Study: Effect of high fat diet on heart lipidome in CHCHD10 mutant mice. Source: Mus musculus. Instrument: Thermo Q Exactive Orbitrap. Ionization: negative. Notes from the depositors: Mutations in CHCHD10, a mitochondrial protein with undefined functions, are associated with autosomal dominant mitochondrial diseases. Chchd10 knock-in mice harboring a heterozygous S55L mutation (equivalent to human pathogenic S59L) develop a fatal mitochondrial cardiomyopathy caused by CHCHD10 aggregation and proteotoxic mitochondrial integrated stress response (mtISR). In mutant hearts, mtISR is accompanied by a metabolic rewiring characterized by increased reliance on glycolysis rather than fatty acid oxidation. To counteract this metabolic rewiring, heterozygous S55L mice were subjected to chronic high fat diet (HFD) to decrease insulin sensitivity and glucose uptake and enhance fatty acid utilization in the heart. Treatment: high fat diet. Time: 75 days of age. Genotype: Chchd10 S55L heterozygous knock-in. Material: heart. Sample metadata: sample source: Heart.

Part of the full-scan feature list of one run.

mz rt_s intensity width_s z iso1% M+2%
721.611 1316 1.2e5 10 1 46 -
977.766 1316 1.0e5 20 - - -
720.577 1316 1.0e5 8 1 40 -
979.785 1316 9.0e4 14 1 64 26
996.769 1316 5.6e4 11 - - -
1028.770 1317 1.2e5 10 - - -
494.106 1317 9.9e4 36 - - -
817.657 1317 7.0e4 14 - - -
606.582 1317 7.0e4 7 - - -
951.753 1317 6.3e4 12 1 66 -
902.687 1317 5.2e4 8 1 50 -
994.759 1317 5.0e4 20 1 71 -
862.710 1318 3.4e5 10 1 24 -
810.685 1318 7.5e4 8 1 60 -
879.701 1318 5.9e4 10 - - -
930.699 1318 5.7e4 8 - - -
757.465 1318 4.7e4 11 - - -
924.676 1319 3.7e5 8 1 57 18
746.593 1319 1.7e5 8 1 51 -
632.597 1319 1.0e5 7 1 38 -
978.770 1319 7.1e4 19 - - -
792.587 1319 6.8e4 8 1 48 -
992.665 1319 6.6e4 8 1 55 -
941.662 1319 5.8e4 6 1 74 -
914.646 1319 5.7e4 7 1 50 47
946.704 1319 4.5e4 13 - - -
705.577 1320 1.7e5 6 1 38 -
826.635 1320 1.4e5 10 1 42 -
751.569 1320 9.0e4 6 1 52 -
997.773 1320 5.5e4 11 1 53 -
717.715 1320 5.5e4 10 1 43 -
873.709 1321 5.6e5 11 1 42 -
941.702 1321 9.7e4 8 1 38 -
492.109 1323 8.0e4 36 - - -
834.642 1323 4.8e4 24 - - -
848.676 1325 1.5e5 7 - - -
1149.796 1325 1.2e5 14 1 69 36
1094.727 1325 7.5e4 10 1 64 -
754.658 1325 7.2e4 11 1 52 -
983.733 1325 6.1e4 8 - - -
1059.764 1325 5.4e4 17 - - -
1123.781 1326 2.2e5 10 1 72 34
797.384 1326 1.2e5 5 - - -
950.732 1326 1.0e5 11 1 59 37
1077.736 1326 7.5e4 8 1 70 -
744.628 1326 4.4e4 8 - - -
410.162 1327 9.4e4 35 1 21 -
976.749 1327 8.8e4 12 - - -
1029.773 1327 8.4e4 7 - - -
570.902 1327 5.9e4 11 1 35 -
604.890 1327 5.4e4 9 - - -
741.637 1327 5.4e4 9 - - -
758.369 1327 4.8e4 5 - - -
756.373 1327 4.6e4 6 - - -
1035.765 1329 4.6e5 12 1 78 28
634.882 1329 3.2e5 15 1 42 30
602.892 1329 1.9e5 15 - - -
832.608 1329 1.8e5 48 - - -
633.886 1329 1.5e5 28 - - -
784.386 1329 1.5e5 7 1 47 36
632.887 1329 1.3e5 14 - - -
782.389 1329 1.3e5 8 1 67 -
1193.799 1329 1.1e5 9 1 64 28
638.572 1329 1.0e5 17 - - -
600.896 1329 7.4e4 17 - - -
254.065 1329 6.9e4 92 - - -
781.511 1329 5.8e4 6 - - -
724.647 1329 5.6e4 7 1 58 -
407.188 1329 5.4e4 44 - - -
632.938 1329 4.6e4 58 - - -
1391.901 1329 4.5e4 15 1 118 -
746.515 1329 4.3e4 55 1 76 -
1103.753 1329 4.3e4 9 1 97 -
771.480 1330 2.6e5 8 1 42 66
806.598 1330 1.7e5 12 1 59 -
833.701 1330 1.4e5 9 1 47 17
807.458 1330 1.3e5 8 1 59 100
958.791 1330 1.3e5 9 1 53 -
972.806 1330 9.0e4 8 1 84 -
1054.785 1330 7.7e4 9 1 93 29
601.896 1330 7.6e4 14 - - -
424.178 1330 6.9e4 38 - - -
814.633 1330 6.0e4 8 1 50 -
744.591 1330 4.8e4 7 - - -
760.608 1331 3.3e5 13 - - -
698.631 1331 3.0e5 9 1 51 15
791.540 1331 1.8e5 14 - - -
688.603 1331 1.1e5 9 1 35 -
393.172 1331 7.6e4 39 - - -
728.644 1331 7.6e4 15 - - -
735.628 1331 5.8e4 7 - - -
1100.786 1331 5.1e4 9 - - -
715.621 1332 3.0e5 9 1 47 9
646.612 1332 2.7e5 12 1 47 -
784.623 1332 2.7e5 8 1 43 -
745.632 1332 1.0e5 15 1 57 -
603.893 1332 8.1e4 13 - - -
986.821 1332 7.9e4 7 1 56 -
1461.945 1332 7.0e4 11 1 70 -
718.612 1332 5.2e4 14 - - -
890.687 1333 2.9e5 11 1 55 27
1367.902 1333 2.3e5 9 1 69 37
758.607 1333 1.9e5 9 1 61 -
745.463 1333 1.7e5 8 1 53 74
807.683 1333 1.2e5 8 1 60 -
379.156 1333 7.6e4 66 - - -
857.676 1333 7.0e4 9 - - -
676.625 1333 6.4e4 9 1 42 -
907.677 1333 5.9e4 9 1 70 -
718.575 1333 5.4e4 7 - - -
654.605 1333 4.6e4 9 - - -
1278.181 1333 4.6e4 5 - - -
299.919 1333 4.4e4 88 - - -
620.597 1334 4.8e5 8 1 46 11
916.702 1334 2.4e5 11 1 59 25
1493.948 1334 1.9e5 12 1 86 -
780.582 1334 1.8e5 9 1 63 -
761.612 1334 1.6e5 13 1 21 -
781.441 1334 1.4e5 7 1 43 90
765.522 1334 1.2e5 9 - - -
932.776 1334 1.0e5 7 1 54 -
624.594 1334 1.0e5 9 1 49 -
946.791 1334 9.0e4 8 - - -
1085.781 1334 7.4e4 9 1 74 -
755.494 1334 6.5e4 7 - - -
718.638 1334 6.4e4 8 1 61 -
667.667 1334 6.1e4 6 - - -
667.561 1334 5.4e4 6 - - -
847.585 1334 5.0e4 37 - - -
734.592 1336 4.7e5 8 1 41 10
870.704 1336 1.3e5 8 1 54 -
1566.963 1336 1.1e5 26 1 42 -
396.146 1336 9.9e4 37 - - -
785.437 1336 5.1e4 7 - - -
1543.965 1337 3.0e5 9 1 91 -
1004.770 1337 1.3e5 9 1 80 -
650.610 1337 1.2e5 9 1 53 -
1417.913 1337 6.3e4 11 1 53 -
887.725 1338 3.0e5 9 1 65 -
786.635 1338 1.2e5 14 1 53 16
1030.784 1338 9.7e4 13 1 70 32
904.712 1338 8.0e4 12 1 67 -
779.639 1338 4.7e4 7 - - -
836.654 1338 4.5e4 8 - - -
1393.918 1339 2.7e5 11 1 82 -
496.103 1339 4.6e4 35 - - -
248.922 1340 6.4e4 52 - - -
1441.912 1340 5.7e4 8 1 82 -
497.168 1340 4.9e4 53 - - -
1419.934 1342 3.0e5 14 1 86 -
1552.909 1342 1.2e5 7 1 96 44
980.771 1342 8.3e4 8 1 62 -
1491.928 1342 4.7e4 10 1 93 -
1530.926 1343 1.2e5 7 1 84 -
948.716 1343 6.7e4 10 - - -
755.653 1343 4.8e4 11 - - -
1061.778 1343 4.3e4 26 1 74 -
828.650 1344 2.6e5 9 1 49 17
1006.784 1344 7.3e4 13 - - -
1483.904 1344 4.9e4 8 1 101 -
726.561 1344 4.3e4 10 1 66 -
793.657 1345 3.1e5 8 1 43 17
1012.770 1345 2.8e5 14 1 50 -
738.662 1345 9.5e4 9 1 46 -
819.673 1345 6.8e4 9 1 64 -
696.642 1345 6.7e4 8 - - -
789.770 1345 5.1e4 15 1 51 -
985.748 1346 1.2e5 9 1 79 -
1533.923 1346 1.2e5 13 1 95 83
374.245 1346 4.4e4 8 - - -
1037.780 1348 5.1e5 8 1 70 31
706.636 1348 4.5e5 11 1 45 17
379.269 1348 3.8e5 315 - - -
669.624 1348 3.6e5 7 1 21 -
729.637 1348 2.3e5 8 1 49 -
685.611 1348 1.9e5 7 1 45 -
723.626 1348 1.6e5 9 1 45 12
1585.935 1348 1.4e5 7 1 83 34
1580.937 1348 1.4e5 8 1 88 49
747.480 1348 1.1e5 7 2 75 -
702.618 1348 9.9e4 6 1 42 -
1028.770 1348 9.6e4 8 1 59 -
658.593 1348 7.9e4 6 - - -
377.273 1348 7.3e4 79 - - -
327.180 1348 5.8e4 18 - - -
1011.764 1349 3.1e5 12 - - -
231.932 1349 3.0e5 165 - - -
1433.948 1349 2.2e5 12 1 92 38
309.171 1349 7.0e4 18 - - -
1014.785 1349 6.8e4 13 1 84 -
775.548 1349 5.1e4 9 - - -
298.156 1349 4.9e4 18 - - -
696.604 1349 4.9e4 12 - - -
451.292 1349 4.7e4 22 - - -
884.721 1349 4.6e4 6 - - -
1545.976 1350 2.1e5 9 1 89 71
946.791 1350 1.6e5 6 1 76 24
748.607 1350 1.5e5 6 1 49 -
960.806 1350 1.4e5 6 1 61 -
974.821 1350 1.2e5 6 1 61 -
